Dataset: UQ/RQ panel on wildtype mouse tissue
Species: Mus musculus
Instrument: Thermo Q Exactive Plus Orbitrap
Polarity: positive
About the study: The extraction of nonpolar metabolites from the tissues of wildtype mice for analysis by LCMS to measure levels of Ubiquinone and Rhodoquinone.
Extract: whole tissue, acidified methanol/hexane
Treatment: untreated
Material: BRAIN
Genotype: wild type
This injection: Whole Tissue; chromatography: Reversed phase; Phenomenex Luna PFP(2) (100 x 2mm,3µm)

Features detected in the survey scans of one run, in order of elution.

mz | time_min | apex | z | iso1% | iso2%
748.753 | 10.31 | 3.9e4 | - | - | -
803.460 | 10.31 | 2.9e4 | - | - | -
857.513 | 10.31 | 3.2e4 | - | - | -
906.607 | 10.31 | 3.4e4 | - | - | -
864.449 | 10.31 | 2.9e4 | - | - | -
632.570 | 10.32 | 2.9e4 | - | - | -
820.617 | 10.32 | 4.8e4 | - | - | -
801.681 | 10.33 | 4.2e4 | - | - | -
856.516 | 10.33 | 6.0e4 | - | - | -
819.561 | 10.33 | 2.5e4 | - | - | -
866.441 | 10.33 | 3.6e4 | - | - | -
763.618 | 10.33 | 3.3e4 | - | - | -
928.585 | 10.33 | 3.3e4 | - | - | -
803.457 | 10.34 | 2.8e4 | - | - | -
840.419 | 10.34 | 2.6e4 | - | - | -
842.558 | 10.34 | 2.7e4 | - | - | -
849.476 | 10.34 | 2.9e4 | - | - | -
759.628 | 10.35 | 3.8e4 | - | - | -
708.511 | 10.35 | 2.6e4 | - | - | -
866.457 | 10.35 | 4.2e4 | - | - | -
835.579 | 10.35 | 3.5e4 | - | - | -
811.603 | 10.35 | 2.6e4 | - | - | -
870.458 | 10.36 | 2.7e4 | - | - | -
844.529 | 10.36 | 2.7e4 | - | - | -
798.591 | 10.36 | 8.0e4 | - | - | -
820.613 | 10.36 | 4.5e4 | 1 | 55 | -
757.569 | 10.36 | 4.0e4 | - | - | -
928.774 | 10.36 | 3.6e4 | - | - | -
906.614 | 10.37 | 2.8e4 | - | - | -
708.528 | 10.37 | 2.3e4 | - | - | -
870.463 | 10.37 | 2.4e4 | - | - | -
928.754 | 10.38 | 3.9e4 | - | - | -
866.459 | 10.38 | 3.1e4 | - | - | -
822.608 | 10.38 | 4.7e4 | - | - | -
835.612 | 10.38 | 4.2e4 | - | - | -
787.613 | 10.38 | 8.2e4 | - | - | -
798.588 | 10.38 | 7.8e4 | - | - | -
909.542 | 10.38 | 4.1e4 | - | - | -
831.566 | 10.38 | 2.9e4 | - | - | -
805.587 | 10.38 | 8.4e4 | - | - | -
798.598 | 10.38 | 8.0e4 | - | - | -
757.583 | 10.38 | 3.3e4 | - | - | -
889.583 | 10.38 | 2.8e4 | - | - | -
811.601 | 10.39 | 2.7e4 | - | - | -
855.580 | 10.39 | 3.1e4 | - | - | -
840.429 | 10.39 | 2.4e4 | - | - | -
900.553 | 10.39 | 2.3e4 | - | - | -
762.485 | 10.39 | 9.4e4 | - | - | -
803.455 | 10.40 | 2.8e4 | - | - | -
896.470 | 10.40 | 2.7e4 | 1 | 80 | -
870.451 | 10.40 | 2.4e4 | - | - | -
910.544 | 10.40 | 2.2e4 | - | - | -
824.457 | 10.40 | 3.1e4 | - | - | -
757.577 | 10.41 | 3.9e4 | - | - | -
855.563 | 10.41 | 3.1e4 | - | - | -
906.613 | 10.41 | 3.0e4 | - | - | -
822.616 | 10.41 | 4.4e4 | - | - | -
814.531 | 10.41 | 7.3e4 | - | - | -
640.572 | 10.41 | 2.8e4 | - | - | -
857.524 | 10.41 | 3.3e4 | - | - | -
800.515 | 10.41 | 2.6e4 | - | - | -
865.448 | 10.41 | 2.4e4 | - | - | -
762.484 | 10.42 | 9.3e4 | - | - | -
708.521 | 10.42 | 2.4e4 | - | - | -
820.459 | 10.42 | 2.6e4 | - | - | -
928.773 | 10.42 | 3.7e4 | - | - | -
795.578 | 10.43 | 3.5e4 | - | - | -
857.511 | 10.43 | 2.7e4 | - | - | -
819.562 | 10.43 | 2.6e4 | - | - | -
907.512 | 10.43 | 4.2e4 | 1 | 74 | -
844.531 | 10.43 | 2.3e4 | - | - | -
800.509 | 10.43 | 2.5e4 | - | - | -
757.581 | 10.44 | 4.0e4 | - | - | -
869.465 | 10.44 | 2.5e4 | - | - | -
900.552 | 10.44 | 2.4e4 | - | - | -
818.561 | 10.44 | 4.6e4 | - | - | -
866.446 | 10.44 | 3.8e4 | - | - | -
803.437 | 10.44 | 4.5e4 | - | - | -
855.584 | 10.45 | 2.9e4 | - | - | -
897.477 | 10.45 | 2.4e4 | - | - | -
820.600 | 10.45 | 3.4e4 | 1 | 65 | -
762.506 | 10.45 | 7.9e4 | - | - | -
857.521 | 10.45 | 3.5e4 | - | - | -
789.007 | 10.45 | 2.2e4 | - | - | -
632.569 | 10.45 | 2.9e4 | - | - | -
870.451 | 10.46 | 2.8e4 | - | - | -
850.474 | 10.46 | 3.8e4 | - | - | -
864.434 | 10.46 | 3.5e4 | - | - | -
811.602 | 10.46 | 3.2e4 | - | - | -
721.586 | 10.46 | 2.6e4 | - | - | -
762.486 | 10.46 | 9.5e4 | - | - | -
738.516 | 10.47 | 3.2e4 | - | - | -
841.574 | 10.47 | 4.2e4 | - | - | -
865.451 | 10.48 | 2.6e4 | - | - | -
835.520 | 10.48 | 3.5e4 | - | - | -
864.449 | 10.48 | 2.8e4 | - | - | -
803.453 | 10.48 | 2.7e4 | - | - | -
864.424 | 10.48 | 3.0e4 | - | - | -
803.573 | 10.49 | 3.4e4 | - | - | -
821.608 | 10.49 | 2.6e4 | - | - | -
